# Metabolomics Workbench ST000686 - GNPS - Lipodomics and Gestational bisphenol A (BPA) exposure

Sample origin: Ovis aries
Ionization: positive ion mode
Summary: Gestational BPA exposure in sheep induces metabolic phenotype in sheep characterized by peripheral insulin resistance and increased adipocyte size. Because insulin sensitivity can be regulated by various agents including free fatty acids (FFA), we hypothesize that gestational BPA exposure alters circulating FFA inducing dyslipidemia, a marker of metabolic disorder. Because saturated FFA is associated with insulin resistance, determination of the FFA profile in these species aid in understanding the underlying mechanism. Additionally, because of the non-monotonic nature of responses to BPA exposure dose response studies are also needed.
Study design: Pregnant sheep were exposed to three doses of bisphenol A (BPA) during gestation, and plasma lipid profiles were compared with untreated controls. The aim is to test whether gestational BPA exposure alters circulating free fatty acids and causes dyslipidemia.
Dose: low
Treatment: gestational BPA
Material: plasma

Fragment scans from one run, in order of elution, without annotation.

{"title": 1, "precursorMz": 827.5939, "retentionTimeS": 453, "peak_list": [[162.954,12],[184.072,65],[185.076,8],[605.555,4],[606.554,4],[644.509,6],[644.596,11],[686.459,4],[751.531,5],[767.499,10],[768.504,100],[768.589,13],[810.601,11]]}

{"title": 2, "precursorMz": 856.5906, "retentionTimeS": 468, "peak_list": [[146.982,1],[184.072,3],[638.588,22],[651.531,1],[673.522,10],[761.505,1],[762.581,20],[773.548,1],[791.569,1],[796.633,3],[797.512,10],[797.557,1],[798.600,2],[798.651,2],[812.614,1],[821.657,6],[826.584,1],[826.634,1],[827.094,1],[835.661,1],[853.804,1],[856.587,100]]}

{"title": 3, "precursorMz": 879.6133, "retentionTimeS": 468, "peak_list": [[184.072,3],[252.133,1],[638.587,8],[696.626,1],[735.531,2],[751.533,1],[762.578,17],[794.606,11],[797.647,2],[798.584,1],[799.547,1],[805.689,1],[810.602,2],[811.604,3],[819.692,3],[820.534,2],[821.654,46],[822.649,1],[835.673,1],[849.676,1],[879.612,100]]}

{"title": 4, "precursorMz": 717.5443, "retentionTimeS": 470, "peak_list": [[184.072,10],[310.285,1],[349.199,4],[610.276,1],[657.476,1],[717.544,100]]}

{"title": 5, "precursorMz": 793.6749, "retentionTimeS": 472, "peak_list": [[184.072,2],[264.269,2],[265.271,1],[282.278,1],[586.600,1],[610.613,6],[613.617,1],[734.507,3],[734.540,1],[734.604,20],[793.679,100]]}

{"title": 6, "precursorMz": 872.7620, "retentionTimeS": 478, "peak_list": [[86.096,5],[184.072,4],[198.088,4],[612.610,4],[650.480,3],[652.602,87],[689.577,5],[753.535,4],[776.596,77],[776.671,2],[784.595,2],[801.692,2],[812.578,2],[812.621,6],[812.649,3],[813.502,2],[813.573,13],[813.603,4],[813.659,2],[835.670,34],[843.116,4],[872.761,100]]}

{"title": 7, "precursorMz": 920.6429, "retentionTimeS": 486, "peak_list": [[652.604,5],[667.628,1],[668.634,1],[776.599,15],[792.583,1],[809.656,1],[813.622,2],[819.697,1],[823.659,1],[835.671,70],[838.636,3],[851.687,2],[860.606,4],[862.685,1],[920.652,100]]}

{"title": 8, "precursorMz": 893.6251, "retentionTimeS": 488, "peak_list": [[104.110,1],[184.073,1],[652.602,6],[666.618,4],[749.609,1],[764.598,1],[776.594,11],[790.608,5],[791.558,1],[808.578,2],[808.704,3],[811.596,3],[823.684,1],[824.671,2],[835.668,32],[836.673,1],[843.627,1],[863.602,1],[864.129,1],[875.644,1],[875.667,1],[893.628,100]]}

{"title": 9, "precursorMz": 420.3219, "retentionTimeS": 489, "peak_list": [[121.028,5],[136.928,2],[149.024,17],[162.946,15],[166.059,2],[180.956,2],[184.073,3],[222.020,3],[240.027,2],[264.267,11],[297.006,3],[301.202,3],[313.004,3],[315.204,1],[322.998,2],[325.041,8],[338.965,4],[343.062,4],[355.081,2],[411.315,24],[411.817,8],[420.320,100]]}

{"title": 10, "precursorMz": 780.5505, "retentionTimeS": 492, "peak_list": [[118.125,1],[146.980,1],[184.072,2],[264.269,8],[354.382,1],[465.240,1],[575.504,4],[588.608,1],[597.485,8],[600.608,3],[602.621,1],[618.616,2],[721.478,14],[745.643,1],[780.555,100]]}

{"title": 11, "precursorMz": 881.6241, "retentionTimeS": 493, "peak_list": [[184.073,1],[640.599,9],[650.520,1],[764.594,23],[796.590,1],[821.019,1],[822.644,1],[823.667,65],[878.744,1],[881.627,100]]}

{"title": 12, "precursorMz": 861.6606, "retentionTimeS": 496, "peak_list": [[184.070,2],[219.174,2],[640.594,2],[678.551,3],[678.614,7],[681.654,2],[699.673,3],[764.589,4],[765.620,1],[801.553,1],[802.118,2],[802.543,4],[802.567,1],[802.611,12],[802.647,1],[823.667,13],[824.658,4],[824.687,2],[831.651,9],[832.154,6],[858.926,1],[861.671,100]]}
